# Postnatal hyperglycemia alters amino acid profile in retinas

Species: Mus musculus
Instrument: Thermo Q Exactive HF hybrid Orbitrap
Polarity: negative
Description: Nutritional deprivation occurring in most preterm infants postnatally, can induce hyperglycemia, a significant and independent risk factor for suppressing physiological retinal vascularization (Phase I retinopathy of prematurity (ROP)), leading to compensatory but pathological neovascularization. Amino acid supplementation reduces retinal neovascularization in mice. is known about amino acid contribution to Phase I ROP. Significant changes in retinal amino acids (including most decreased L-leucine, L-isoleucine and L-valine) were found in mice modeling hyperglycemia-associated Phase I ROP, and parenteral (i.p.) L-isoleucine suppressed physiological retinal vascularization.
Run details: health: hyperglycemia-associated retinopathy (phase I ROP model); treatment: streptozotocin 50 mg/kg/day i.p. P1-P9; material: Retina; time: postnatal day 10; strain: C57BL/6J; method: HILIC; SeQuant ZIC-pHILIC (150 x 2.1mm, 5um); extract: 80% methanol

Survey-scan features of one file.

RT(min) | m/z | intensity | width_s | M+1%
8.54 | 153.029 | 4.5e4 | 18 | -
8.54 | 94.996 | 3.7e4 | 25 | -
8.54 | 94.963 | 2.9e4 | 11 | -
8.54 | 265.044 | 2.9e4 | 16 | -
8.54 | 222.914 | 2.4e4 | 38 | -
8.54 | 89.008 | 2.3e4 | 17 | -
8.56 | 343.053 | 1.9e4 | 18 | -
8.58 | 324.058 | 2.2e4 | 19 | -
8.60 | 173.056 | 1.1e5 | 15 | -
8.60 | 159.029 | 4.1e4 | 22 | -
8.60 | 784.151 | 2.9e4 | 16 | 40
8.63 | 81.045 | 8.7e4 | 18 | -
8.63 | 276.931 | 1.9e4 | 63 | -
8.63 | 238.038 | 1.6e4 | 18 | -
8.65 | 323.073 | 8.8e4 | 15 | 12
8.65 | 133.014 | 8.7e4 | 18 | -
8.65 | 125.034 | 6.1e4 | 16 | -
8.65 | 151.038 | 4.2e4 | 16 | -
8.65 | 252.009 | 3.1e4 | 19 | -
8.65 | 367.037 | 2.8e4 | 15 | -
8.65 | 91.039 | 2.4e4 | 13 | -
8.65 | 299.052 | 2.1e4 | 18 | -
8.65 | 391.571 | 1.7e4 | 15 | -
8.67 | 345.055 | 5.4e4 | 15 | 11
8.67 | 301.091 | 5.1e4 | 13 | 10
8.67 | 190.971 | 3.2e4 | 9 | -
8.67 | 128.991 | 2.0e4 | 11 | -
8.67 | 293.997 | 1.8e4 | 20 | -
8.67 | 364.985 | 1.8e4 | 19 | -
8.69 | 234.024 | 6.2e4 | 18 | -
8.69 | 245.992 | 2.0e4 | 21 | -
8.69 | 256.006 | 1.9e4 | 18 | -
8.69 | 258.921 | 1.7e4 | 66 | -
8.72 | 277.988 | 3.8e4 | 19 | -
8.72 | 96.984 | 2.5e4 | 153 | -
8.72 | 205.999 | 2.3e4 | 19 | -
8.72 | 345.023 | 2.2e4 | 15 | -
8.74 | 85.028 | 1.4e5 | 37 | -
8.74 | 294.993 | 6.7e4 | 22 | 8
8.74 | 184.967 | 3.5e4 | 52 | -
8.74 | 150.074 | 2.8e4 | 18 | -
8.74 | 317.980 | 2.1e4 | 21 | -
8.78 | 145.051 | 4.7e4 | 8 | -
8.78 | 300.039 | 4.3e4 | 56 | -
8.81 | 455.116 | 1.9e4 | 14 | -
8.81 | 143.045 | 1.7e4 | 16 | -
8.83 | 154.946 | 7.5e4 | 73 | -
8.83 | 94.962 | 3.7e4 | 14 | -
8.83 | 91.039 | 2.6e4 | 8 | -
8.85 | 96.976 | 1.1e5 | 84 | -
8.85 | 174.954 | 3.7e4 | 71 | -
8.87 | 128.070 | 5.3e4 | 16 | -
8.87 | 179.034 | 4.4e4 | 19 | 14
8.87 | 233.077 | 3.7e4 | 16 | -
8.90 | 586.096 | 1.9e4 | 17 | -
8.90 | 171.067 | 1.7e4 | 15 | -
8.92 | 76.969 | 1.3e5 | 190 | -
8.92 | 173.956 | 5.8e4 | 70 | 18
8.92 | 410.030 | 3.6e4 | 18 | -
8.94 | 145.051 | 6.2e4 | 7 | -
8.94 | 240.054 | 4.1e4 | 22 | -
8.94 | 308.098 | 3.5e4 | 14 | 17
8.94 | 290.037 | 1.8e4 | 14 | -
8.97 | 344.058 | 1.1e5 | 24 | 12
8.97 | 163.062 | 6.2e4 | 18 | -
8.97 | 131.035 | 4.3e4 | 22 | -
8.97 | 107.043 | 4.1e4 | 22 | -
8.97 | 133.051 | 3.5e4 | 25 | -
8.97 | 121.051 | 3.4e4 | 22 | -
8.97 | 148.050 | 3.0e4 | 24 | -
8.97 | 186.078 | 2.9e4 | 22 | -
8.97 | 105.045 | 2.1e4 | 25 | -
8.97 | 159.067 | 2.0e4 | 15 | -
8.97 | 171.067 | 1.8e4 | 4 | -
8.97 | 147.066 | 1.8e4 | 25 | -
8.97 | 121.081 | 1.7e4 | 15 | -
8.97 | 190.073 | 1.7e4 | 30 | -
8.99 | 609.140 | 4.4e4 | 15 | 21
8.99 | 89.008 | 1.9e4 | 8 | -
8.99 | 870.251 | 1.6e4 | 15 | -
9.01 | 587.158 | 1.1e5 | 17 | 22
9.01 | 366.066 | 1.0e5 | 21 | 16
9.01 | 282.168 | 4.8e4 | 12 | 12
9.01 | 198.979 | 4.5e4 | 15 | -
9.01 | 94.996 | 3.7e4 | 12 | -
9.01 | 381.031 | 2.5e4 | 52 | -
9.01 | 116.093 | 2.4e4 | 12 | -
9.01 | 338.042 | 2.0e4 | 18 | -
9.01 | 388.049 | 1.9e4 | 21 | -
9.03 | 456.101 | 2.0e4 | 20 | -
9.03 | 848.269 | 1.9e4 | 12 | 34
9.03 | 892.233 | 1.6e4 | 12 | -
9.06 | 283.081 | 1.0e5 | 17 | -
9.06 | 145.051 | 4.1e4 | 10 | -
9.06 | 420.144 | 1.7e4 | 14 | -
9.08 | 371.083 | 6.2e4 | 14 | 15
9.08 | 119.034 | 4.4e4 | 15 | -
9.08 | 93.018 | 3.7e4 | 18 | -
9.08 | 345.080 | 2.8e4 | 24 | -
9.10 | 105.018 | 9.0e4 | 14 | -
9.10 | 91.039 | 2.1e4 | 9 | -
9.10 | 414.138 | 1.8e4 | 13 | -
9.13 | 305.062 | 4.7e4 | 16 | 14
9.13 | 282.000 | 4.1e4 | 18 | -
9.13 | 282.171 | 3.9e4 | 15 | -
9.13 | 94.963 | 3.5e4 | 24 | -
9.13 | 232.064 | 2.3e4 | 14 | -
9.13 | 323.073 | 2.1e4 | 14 | -
9.13 | 341.072 | 1.8e4 | 16 | -
9.13 | 173.056 | 1.7e4 | 14 | -
9.13 | 153.027 | 1.7e4 | 13 | -
9.15 | 118.917 | 3.9e4 | 14 | -
9.15 | 419.129 | 3.1e4 | 11 | -
9.15 | 305.011 | 1.9e4 | 17 | -
9.18 | 212.023 | 1.0e5 | 17 | 6
9.18 | 277.086 | 4.3e4 | 14 | -
9.18 | 254.033 | 3.5e4 | 19 | -
9.18 | 145.061 | 3.1e4 | 16 | -
9.18 | 143.034 | 2.7e4 | 23 | -
9.18 | 188.023 | 2.1e4 | 14 | -
9.20 | 245.043 | 3.8e4 | 14 | -
9.20 | 210.043 | 2.9e4 | 17 | -
9.20 | 222.043 | 2.6e4 | 21 | -
9.23 | 236.004 | 8.6e4 | 37 | 7
9.23 | 306.083 | 5.7e4 | 14 | 13
9.23 | 154.047 | 2.9e4 | 13 | -
9.23 | 288.072 | 2.8e4 | 13 | -
9.23 | 288.021 | 2.7e4 | 13 | -
9.23 | 201.124 | 2.3e4 | 15 | -
9.23 | 177.039 | 2.2e4 | 27 | -
9.23 | 507.122 | 2.2e4 | 10 | -
9.23 | 378.104 | 2.1e4 | 23 | -
9.23 | 115.052 | 1.8e4 | 14 | -
9.23 | 238.030 | 1.6e4 | 9 | -
9.25 | 94.996 | 3.7e4 | 17 | -
9.25 | 255.018 | 3.2e4 | 32 | -
9.25 | 140.985 | 2.8e4 | 61 | -
9.25 | 91.039 | 2.5e4 | 12 | -
9.25 | 317.111 | 2.2e4 | 9 | -
9.25 | 339.094 | 1.8e4 | 9 | -
9.25 | 746.251 | 1.7e4 | 11 | 35
9.27 | 189.039 | 1.4e5 | 14 | 8
9.27 | 463.158 | 6.3e4 | 17 | 17
9.27 | 485.140 | 5.9e4 | 11 | 19
9.27 | 122.975 | 5.8e4 | 90 | -
9.27 | 378.134 | 4.0e4 | 14 | 19
9.27 | 308.012 | 3.5e4 | 11 | -
9.27 | 196.866 | 2.0e4 | 107 | -
9.29 | 242.040 | 9.9e4 | 27 | 11
9.29 | 114.032 | 5.2e4 | 10 | -
9.29 | 114.076 | 4.5e4 | 15 | -
9.29 | 427.086 | 2.2e4 | 24 | -
9.29 | 301.140 | 2.1e4 | 15 | -
9.34 | 187.108 | 8.5e4 | 12 | 7
9.34 | 166.017 | 3.5e4 | 23 | -
9.34 | 216.098 | 2.1e4 | 20 | -
9.34 | 203.091 | 1.6e4 | 16 | -
9.38 | 189.003 | 1.2e5 | 48 | 8
9.38 | 180.021 | 1.1e5 | 9 | -
9.38 | 206.030 | 1.1e5 | 50 | 8
9.38 | 371.109 | 3.7e4 | 23 | -
9.38 | 145.051 | 3.4e4 | 12 | -
9.38 | 107.043 | 3.2e4 | 5 | -
9.38 | 221.059 | 2.9e4 | 17 | -
9.38 | 121.051 | 2.5e4 | 5 | -
9.38 | 415.131 | 2.1e4 | 20 | -
9.38 | 154.061 | 2.0e4 | 42 | -
9.38 | 276.054 | 2.0e4 | 24 | -
9.38 | 400.099 | 1.8e4 | 13 | -
9.38 | 228.098 | 1.6e4 | 18 | -
9.41 | 180.109 | 1.4e5 | 8 | 10
9.41 | 151.060 | 1.3e5 | 17 | 5
9.41 | 205.082 | 6.7e4 | 17 | -
9.41 | 168.077 | 5.9e4 | 12 | -
9.41 | 403.555 | 4.0e4 | 16 | 28
9.41 | 175.071 | 4.0e4 | 40 | -
9.41 | 161.008 | 3.9e4 | 34 | -
9.41 | 336.898 | 3.2e4 | 18 | 24
9.41 | 124.006 | 2.9e4 | 14 | -
9.41 | 789.235 | 2.5e4 | 14 | -
9.41 | 278.081 | 2.3e4 | 13 | -
9.41 | 270.065 | 1.9e4 | 16 | -
9.41 | 332.135 | 1.7e4 | 10 | -
9.41 | 254.697 | 1.6e4 | 18 | -
9.43 | 180.023 | 1.3e5 | 6 | -
9.43 | 232.924 | 1.3e5 | 6 | -
9.43 | 163.039 | 1.1e5 | 16 | 10
9.43 | 432.009 | 6.4e4 | 10 | -
9.43 | 170.996 | 6.0e4 | 24 | -
9.43 | 236.023 | 5.1e4 | 20 | -
9.43 | 267.073 | 4.9e4 | 6 | -
9.43 | 310.902 | 4.8e4 | 8 | -
9.43 | 382.121 | 4.7e4 | 18 | -
9.43 | 364.059 | 4.7e4 | 14 | -
9.43 | 243.062 | 4.0e4 | 11 | -
9.43 | 355.031 | 4.0e4 | 16 | 39
9.43 | 146.965 | 3.5e4 | 23 | -
9.43 | 89.039 | 2.3e4 | 34 | -
9.43 | 91.039 | 2.2e4 | 9 | -
9.43 | 218.022 | 2.1e4 | 20 | -
9.43 | 175.060 | 1.9e4 | 18 | -
9.43 | 207.029 | 1.9e4 | 17 | -
9.46 | 586.179 | 1.3e5 | 14 | 28
9.46 | 132.029 | 1.1e5 | 12 | -
9.46 | 391.154 | 1.0e5 | 14 | 18
9.46 | 189.089 | 9.2e4 | 14 | -
9.46 | 305.045 | 9.0e4 | 22 | 11
9.46 | 373.097 | 8.8e4 | 21 | 13
9.46 | 371.167 | 8.7e4 | 11 | -
9.46 | 225.054 | 7.9e4 | 40 | -
9.46 | 399.096 | 6.4e4 | 13 | -
9.46 | 118.917 | 5.0e4 | 12 | -
9.46 | 181.063 | 4.5e4 | 17 | -
9.46 | 364.110 | 3.0e4 | 18 | -
9.46 | 246.109 | 2.9e4 | 16 | -
9.46 | 300.025 | 2.1e4 | 21 | -
9.46 | 210.003 | 1.9e4 | 11 | -
9.49 | 265.044 | 9.9e4 | 16 | -
9.49 | 135.001 | 7.0e4 | 6 | -
9.49 | 119.049 | 5.8e4 | 16 | -
9.49 | 94.963 | 3.4e4 | 22 | -
9.49 | 596.206 | 2.9e4 | 13 | -
9.49 | 295.084 | 2.3e4 | 12 | -
9.49 | 580.161 | 1.9e4 | 13 | -
9.49 | 222.854 | 1.8e4 | 21 | -
9.49 | 208.934 | 1.7e4 | 17 | -
9.49 | 300.120 | 1.7e4 | 16 | -
9.49 | 461.179 | 1.6e4 | 13 | -
9.51 | 180.021 | 1.4e5 | 9 | 10
9.51 | 405.104 | 1.2e5 | 21 | 22
9.51 | 290.088 | 5.4e4 | 16 | -
9.51 | 239.003 | 4.8e4 | 13 | -
9.51 | 212.075 | 4.7e4 | 24 | -
9.51 | 241.094 | 4.7e4 | 18 | -
9.51 | 334.991 | 4.4e4 | 12 | -
9.51 | 316.980 | 3.7e4 | 12 | -
9.51 | 245.114 | 2.8e4 | 18 | -
9.51 | 196.073 | 2.5e4 | 12 | -
9.51 | 89.008 | 2.2e4 | 10 | -
9.51 | 392.146 | 2.1e4 | 12 | -
9.51 | 173.081 | 1.8e4 | 15 | -
9.51 | 392.060 | 1.7e4 | 18 | -
9.53 | 180.109 | 9.1e4 | 10 | -
9.53 | 135.057 | 8.7e4 | 14 | -
9.53 | 116.927 | 6.9e4 | 9 | -
9.53 | 138.022 | 6.6e4 | 15 | -
9.53 | 338.085 | 6.3e4 | 12 | 18
9.53 | 194.905 | 2.4e4 | 10 | -
9.53 | 397.168 | 2.3e4 | 10 | -
9.53 | 91.039 | 2.0e4 | 10 | -
9.56 | 308.995 | 6.9e4 | 11 | -
9.56 | 220.007 | 6.6e4 | 8 | -
9.56 | 544.228 | 5.6e4 | 10 | 30
9.56 | 269.062 | 4.5e4 | 9 | -
9.56 | 94.996 | 3.6e4 | 19 | -
9.56 | 279.052 | 1.8e4 | 8 | -
9.58 | 342.104 | 9.6e4 | 9 | 15
9.58 | 96.976 | 8.7e4 | 6 | -
9.58 | 522.246 | 5.0e4 | 11 | 32
9.58 | 293.049 | 4.2e4 | 9 | -
9.58 | 171.077 | 3.7e4 | 18 | -
9.58 | 93.018 | 3.5e4 | 20 | -
9.60 | 162.076 | 6.1e4 | 17 | -
9.60 | 145.051 | 4.0e4 | 16 | -
9.60 | 326.073 | 2.6e4 | 15 | -
9.60 | 351.199 | 2.4e4 | 14 | -
9.60 | 150.066 | 1.8e4 | 18 | -
9.60 | 356.120 | 1.6e4 | 14 | -
9.63 | 363.154 | 6.3e4 | 10 | 19
9.63 | 242.114 | 2.0e4 | 17 | -
9.65 | 309.046 | 1.0e5 | 20 | 14
9.65 | 232.924 | 4.0e4 | 6 | -
9.65 | 345.104 | 2.5e4 | 19 | -
9.65 | 332.125 | 2.4e4 | 15 | -
9.65 | 326.062 | 1.9e4 | 9 | -
9.65 | 132.065 | 1.7e4 | 17 | -
9.68 | 94.962 | 3.6e4 | 21 | -
9.68 | 502.277 | 2.5e4 | 10 | -
9.68 | 524.259 | 2.1e4 | 8 | -
9.68 | 144.065 | 1.9e4 | 20 | -
9.70 | 148.062 | 4.7e4 | 19 | -
9.70 | 130.050 | 2.2e4 | 20 | -
9.70 | 282.029 | 1.7e4 | 22 | -
9.72 | 141.016 | 9.5e4 | 16 | -
9.72 | 185.006 | 6.3e4 | 16 | -
9.72 | 383.203 | 4.7e4 | 11 | -
9.72 | 544.309 | 2.2e4 | 11 | -
9.72 | 360.130 | 1.8e4 | 14 | -
9.74 | 73.028 | 1.3e5 | 18 | -
9.74 | 262.129 | 8.4e4 | 11 | -
9.74 | 144.029 | 2.9e4 | 14 | -
9.74 | 152.995 | 2.7e4 | 14 | -
9.74 | 209.066 | 2.3e4 | 15 | -
9.74 | 146.081 | 2.2e4 | 18 | -
9.74 | 174.991 | 2.0e4 | 16 | -
9.74 | 145.051 | 2.0e4 | 7 | -
9.74 | 187.060 | 1.9e4 | 27 | -
9.74 | 350.073 | 1.6e4 | 12 | -
9.77 | 160.097 | 1.1e5 | 14 | -
9.77 | 220.118 | 1.0e5 | 14 | 10
9.77 | 125.899 | 7.1e4 | 117 | -
9.77 | 83.013 | 5.0e4 | 23 | -
9.77 | 225.037 | 5.0e4 | 12 | -
9.77 | 125.898 | 4.3e4 | 103 | -
9.77 | 103.002 | 3.9e4 | 18 | -
9.77 | 206.103 | 3.7e4 | 15 | -
9.77 | 346.055 | 2.7e4 | 17 | -
9.77 | 99.044 | 2.3e4 | 16 | -
9.79 | 96.976 | 9.8e4 | 16 | -
9.79 | 347.025 | 8.9e4 | 12 | 13
9.79 | 158.118 | 5.2e4 | 16 | -
9.79 | 572.080 | 4.7e4 | 16 | 23
9.79 | 144.102 | 3.7e4 | 13 | -
9.79 | 93.018 | 3.3e4 | 22 | -
9.79 | 175.024 | 2.6e4 | 16 | -
9.79 | 285.536 | 2.0e4 | 12 | -
9.79 | 205.832 | 1.7e4 | 40 | -
9.81 | 163.024 | 1.2e5 | 13 | -
9.81 | 149.044 | 1.2e5 | 11 | 5
9.81 | 211.000 | 1.0e5 | 15 | 6
9.81 | 437.070 | 3.6e4 | 12 | 16
9.81 | 201.087 | 2.6e4 | 11 | -
9.81 | 224.999 | 2.3e4 | 19 | -
9.81 | 214.832 | 1.7e4 | 16 | -
9.83 | 95.979 | 1.4e5 | 46 | -
9.83 | 136.862 | 2.3e4 | 5 | -
9.83 | 341.072 | 1.8e4 | 12 | -
9.83 | 246.981 | 1.8e4 | 17 | -
9.85 | 94.963 | 3.4e4 | 16 | -
9.88 | 315.093 | 7.9e4 | 12 | 13
9.88 | 323.079 | 3.4e4 | 12 | -
9.88 | 145.061 | 3.4e4 | 20 | -
9.88 | 325.041 | 3.2e4 | 26 | -
9.88 | 267.025 | 2.6e4 | 15 | -
9.88 | 344.040 | 2.6e4 | 13 | -
9.88 | 257.077 | 2.2e4 | 13 | -
9.88 | 226.038 | 2.1e4 | 13 | -
9.88 | 353.072 | 2.1e4 | 12 | -
9.88 | 91.039 | 2.0e4 | 5 | -
9.88 | 228.931 | 1.9e4 | 7 | -
9.90 | 252.065 | 1.1e5 | 20 | -
9.90 | 211.039 | 6.5e4 | 19 | -
9.90 | 94.996 | 3.4e4 | 16 | -
9.90 | 161.044 | 3.3e4 | 24 | -
9.90 | 145.051 | 3.2e4 | 11 | -
9.90 | 242.051 | 2.6e4 | 15 | -
9.90 | 131.035 | 2.2e4 | 11 | -
9.90 | 308.995 | 2.1e4 | 9 | -
9.90 | 136.050 | 2.0e4 | 12 | -
9.90 | 405.096 | 1.9e4 | 12 | -
9.90 | 367.105 | 1.9e4 | 12 | -
9.90 | 371.083 | 1.8e4 | 13 | -
9.90 | 357.067 | 1.6e4 | 12 | -
9.92 | 113.023 | 4.3e4 | 20 | -
9.92 | 164.038 | 2.9e4 | 15 | -
9.92 | 143.034 | 2.1e4 | 27 | -
9.94 | 125.899 | 1.2e5 | 15 | -
9.94 | 153.016 | 4.3e4 | 11 | -
9.94 | 127.896 | 3.8e4 | 21 | -
9.94 | 122.966 | 3.3e4 | 16 | -
9.94 | 166.956 | 2.5e4 | 20 | -
9.94 | 180.033 | 2.4e4 | 12 | -
9.94 | 184.967 | 2.3e4 | 17 | -
9.96 | 156.942 | 4.6e4 | 17 | -
9.96 | 162.959 | 4.5e4 | 13 | -
9.96 | 188.938 | 4.2e4 | 12 | -
9.96 | 194.939 | 2.6e4 | 13 | -
9.99 | 342.074 | 3.3e4 | 11 | -
9.99 | 173.830 | 2.8e4 | 5 | -
9.99 | 348.087 | 2.5e4 | 26 | -
9.99 | 222.914 | 2.1e4 | 13 | -
9.99 | 134.972 | 2.0e4 | 16 | -
9.99 | 217.082 | 1.9e4 | 22 | -
10.01 | 176.825 | 5.8e4 | 7 | -
10.01 | 180.925 | 3.5e4 | 8 | -
10.01 | 255.822 | 2.7e4 | 7 | -
10.03 | 136.862 | 8.2e4 | 11 | -
10.03 | 257.819 | 2.8e4 | 8 | -
10.05 | 198.891 | 2.4e4 | 8 | -
10.05 | 176.816 | 2.0e4 | 15 | -
10.08 | 142.916 | 4.4e4 | 17 | -
10.08 | 134.893 | 4.2e4 | 7 | -
10.08 | 178.814 | 3.0e4 | 13 | -
10.08 | 252.935 | 2.6e4 | 18 | -
10.08 | 132.953 | 2.5e4 | 7 | -
10.08 | 254.933 | 2.1e4 | 11 | -
10.10 | 74.961 | 8.2e4 | 27 | -
10.10 | 140.918 | 5.0e4 | 14 | -
10.10 | 218.777 | 3.4e4 | 11 | -
10.10 | 204.033 | 2.9e4 | 17 | -
10.10 | 321.049 | 2.8e4 | 18 | -
10.10 | 132.919 | 2.0e4 | 9 | -
10.12 | 216.780 | 1.1e5 | 11 | -
10.12 | 258.982 | 7.9e4 | 14 | -
10.12 | 212.785 | 7.2e4 | 13 | -
10.12 | 283.029 | 3.2e4 | 15 | -
10.12 | 269.961 | 2.6e4 | 13 | -
10.14 | 214.782 | 1.2e5 | 11 | -
10.14 | 260.980 | 8.4e4 | 14 | -
10.14 | 173.830 | 7.2e4 | 15 | -
